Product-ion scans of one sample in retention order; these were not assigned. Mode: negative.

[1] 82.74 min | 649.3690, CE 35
279.2295	12
505.4151	100
506.3664	5
565.2881	24
603.3503	22
605.3022	15

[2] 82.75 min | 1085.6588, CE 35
565.4562	78
566.1584	55
692.2885	22
702.4160	100
783.9113	26
825.8274	16
864.0394	57
865.9307	42
920.4435	47
921.8942	36
926.4095	25
965.4514	55
1025.0653	20
1040.6995	37
1042.8347	52
1063.9277	12
1072.1215	22

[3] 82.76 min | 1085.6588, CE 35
811.3733	10
949.4441	100

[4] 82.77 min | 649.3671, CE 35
505.3672	100
506.5110	5
565.2985	27
603.2452	17
605.1990	20

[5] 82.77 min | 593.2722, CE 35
223.0753	29
241.0309	71
277.3204	44
299.1224	8
315.1470	100
333.2380	13
505.2901	8
546.2833	5
574.2584	4

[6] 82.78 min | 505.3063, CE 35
279.2656	100
280.2832	47

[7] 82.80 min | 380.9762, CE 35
118.9095	81
169.0047	100
181.0676	15
231.0905	60
268.1994	4
277.1857	9
321.1594	13
329.2014	8
336.1852	8
345.1985	11
347.2125	11
361.1058	28
362.0793	30
363.4335	8

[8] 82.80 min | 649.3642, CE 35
279.3267	12
505.3261	100
506.5079	4
565.2014	21
603.3213	14
605.1825	13

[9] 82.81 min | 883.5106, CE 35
316.1696	9
377.2912	42
473.0663	13
483.5913	19
511.4769	23
527.0836	48
622.7551	11
674.7463	94
718.8340	41
739.6207	22
741.5916	43
745.6315	22
795.2744	60
808.7142	25
821.2087	56
837.4603	29
861.5566	100

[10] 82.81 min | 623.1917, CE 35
411.2456	6
459.2224	13
467.2992	5
471.2692	4
485.2256	100
486.2670	9
489.2452	26
503.2802	42
579.3539	59
591.1974	12
605.2393	13

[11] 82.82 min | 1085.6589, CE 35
775.2231	6
949.3322	100

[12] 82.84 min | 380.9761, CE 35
118.9596	100
168.9892	83
221.2364	4
231.0416	82
278.0771	6
281.2078	5
302.2646	6
336.3242	5
339.1365	5
345.2268	5
346.4203	16
363.3214	7
365.3289	7

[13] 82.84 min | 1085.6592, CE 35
595.9493	6
623.3015	6
811.2776	8
949.3685	100

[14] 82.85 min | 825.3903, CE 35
257.1936	12
275.1444	21
308.3233	12
309.2280	100
345.3767	7
387.1768	7
409.4067	6
448.4848	5
467.0957	5
494.3151	22
500.3879	5
506.4193	10
512.5649	15
515.5202	13
520.6052	10
549.4559	37
551.2230	6
567.6653	7
607.3845	6
643.4543	10
673.4089	7
677.5616	7
680.1774	14
720.6790	5
729.2059	10
747.5528	9
761.6857	13
778.8762	35
779.5754	36
780.6750	8
781.5472	26
788.8535	5
789.6027	11
805.9536	5
807.1155	69
807.7857	16

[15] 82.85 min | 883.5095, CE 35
256.9773	24
370.1407	61
516.4635	41
558.1219	16
591.0172	25
623.3270	24
631.9716	82
760.9175	55
763.7546	40
789.6312	13
800.2053	15
806.5969	21
815.5562	100
831.6706	23
835.5108	13
862.9028	18
865.6371	13
866.8562	18

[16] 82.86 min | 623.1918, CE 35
411.2485	4
459.1736	18
467.3829	8
471.2650	5
485.1691	100
486.3369	10
489.3417	25
503.2887	35
579.3450	66
591.3430	13
605.3436	11

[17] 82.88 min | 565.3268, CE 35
505.3452	100

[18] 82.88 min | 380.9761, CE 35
118.9244	52
151.8823	5
168.9907	47
181.0668	10
201.0857	7
230.9583	100
255.3122	11
301.1741	4
302.3673	16
313.2950	8
321.3537	26
323.3589	5
325.3133	6
331.1287	17
335.3611	20
361.3017	4
363.1638	5

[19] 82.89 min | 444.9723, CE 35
381.0535	100

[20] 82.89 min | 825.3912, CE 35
256.9939	15
275.1016	8
291.1375	7
308.1209	28
309.1743	100
447.4025	4
494.1327	5
503.5472	5
515.4512	5
533.5074	5
549.3820	5
567.3369	6
591.2637	6
591.9643	5
625.4057	10
634.1899	5
643.5339	4
650.6431	5
677.6166	5
729.5643	7
738.5405	5
779.3100	10
780.3989	16
781.3136	17
789.6502	11
806.3226	6
807.3821	31

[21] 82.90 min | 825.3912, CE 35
256.9555	21
275.0256	18
286.1114	8
289.0875	11
291.2386	10
309.1301	100
310.1771	15
310.9214	6
388.3376	7
420.1152	6
471.3085	5
473.2318	5
475.4617	7
477.1409	6
495.1372	9
496.3542	10
497.8806	6
503.2934	15
515.4965	6
521.6891	7
533.1715	10
534.6674	10
573.7075	7
574.6326	8
614.3143	6
617.7584	9
634.9966	6
764.6182	10
779.6053	9
780.8041	10
781.6699	8
782.7670	14
787.4563	10
792.5872	6
807.4287	27
808.4850	36

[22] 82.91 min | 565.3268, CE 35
505.3351	100

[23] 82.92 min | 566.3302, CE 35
505.3620	100
506.3348	63

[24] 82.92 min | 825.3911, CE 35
257.1584	40
275.1179	25
291.0074	11
308.1916	67
309.2022	100
318.9927	5
381.1434	6
393.0833	5
394.3840	5
477.4083	5
515.6030	20
533.4696	6
549.2400	15
550.1868	5
567.3942	6
573.7744	4
599.3280	5
645.4130	6
653.6175	6
677.3328	5
679.6519	9
695.3994	16
711.7321	11
729.4329	4
747.3497	9
761.4109	15
763.0469	6
773.7750	5
778.8757	10
779.7863	8
780.8284	9
781.5417	17
789.6569	8
791.5190	7
806.6657	41
807.3889	48

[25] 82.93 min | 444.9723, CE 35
381.0124	100

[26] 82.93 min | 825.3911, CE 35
257.0957	9
275.1132	15
291.1103	12
308.1526	5
309.1690	100
515.6213	6
533.3362	7
549.4906	10
645.4311	6
763.4222	6
781.5726	7
807.3778	18
808.5334	9

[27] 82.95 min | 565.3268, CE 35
505.3164	100

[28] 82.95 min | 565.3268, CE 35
505.3843	98
506.3787	100

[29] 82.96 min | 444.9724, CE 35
381.0269	100

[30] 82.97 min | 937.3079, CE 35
313.1719	7
475.2897	6
503.2635	55
505.0567	7
625.3099	53
745.3268	4
799.3401	12
817.1934	100
867.7744	5

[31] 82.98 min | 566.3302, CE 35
505.3715	100
506.3273	51

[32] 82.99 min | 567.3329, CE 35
505.3465	9
506.5641	21
507.4620	100

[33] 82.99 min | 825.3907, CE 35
257.0869	16
275.0431	41
291.2625	8
309.1582	100
310.0412	35
311.1029	57
375.2284	12
389.0049	11
414.1413	9
424.2846	8
495.3061	9
496.1811	11
534.3370	10
549.5048	13
574.4886	8
613.7628	9
619.9260	8
633.3387	8
635.4981	16
637.3495	9
646.7919	13
693.4477	21
707.3766	8
729.5700	12
732.5445	8
762.6880	8
780.7183	17
781.7058	15
782.9395	15
784.5148	8
788.3687	15
790.7156	12
791.6969	13
793.7545	8
808.5457	48
809.4855	56

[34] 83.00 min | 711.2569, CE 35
275.2059	8
279.2224	49
281.3175	23
301.9841	25
355.2006	9
379.2136	7
447.3214	5
449.1643	9
457.4099	20
459.4725	18
469.2235	31
475.7469	10
517.2430	8
521.1114	7
535.4789	12
557.6272	15
563.2087	11
573.2935	19
575.4259	8
597.6501	15
599.8897	6
605.2723	5
617.9254	8
639.1781	7
649.0575	33
650.3148	38
651.2962	100
665.2055	89
666.5031	13
678.8965	25
679.6535	14
691.2356	12
692.5829	16
693.2128	13
695.6265	10
702.2641	8

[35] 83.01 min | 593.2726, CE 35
223.0618	35
241.0282	63
315.0862	100
333.1346	18
431.4074	7
557.2641	4

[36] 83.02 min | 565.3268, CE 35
505.3816	12
506.5143	15
507.3349	100

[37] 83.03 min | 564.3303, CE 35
268.9864	33
270.2986	18
398.8376	8
432.1837	13
444.3514	8
469.4512	6
504.4152	100
521.0367	11
523.1055	8
547.2264	8
558.3745	33

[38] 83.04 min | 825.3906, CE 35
258.1299	9
275.1902	6
291.1647	7
292.1629	15
309.2045	100
310.1436	24
311.1600	28
350.0944	5
401.4689	12
482.0208	10
511.2402	6
516.5826	12
521.2429	5
533.3220	14
534.7896	6
547.9909	12
568.3951	7
593.0963	6
601.6921	6
663.6075	6
697.6711	8
699.4697	6
713.6602	5
748.4688	12
758.1336	7
763.2961	8
764.3857	15
765.5429	7
774.5613	6
780.6616	9
782.5995	12
783.3699	5
790.4916	5
803.4195	7
808.5253	32
809.5519	25

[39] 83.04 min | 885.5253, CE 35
523.5289	21
555.5057	63
573.2100	55
676.8038	22
712.9279	13
729.9614	6
733.0403	19
747.4188	21
779.6845	20
816.6718	31
839.3493	100
841.3632	16
849.0255	10
855.8787	62

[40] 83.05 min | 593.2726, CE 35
223.0011	35
241.0742	78
259.1761	4
315.1799	100
333.1502	20
557.4561	5

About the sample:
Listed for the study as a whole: Petroselinum crispum, blank sample
Instrument: LTQ-FT (Thermo Fisher Scientific)
Sample: organism: Petroselinum crispum; cultivar: Paramount; treatment: cultivation shelf grown, 15N labeled
Title: LC-MS analysis of parsley
Repository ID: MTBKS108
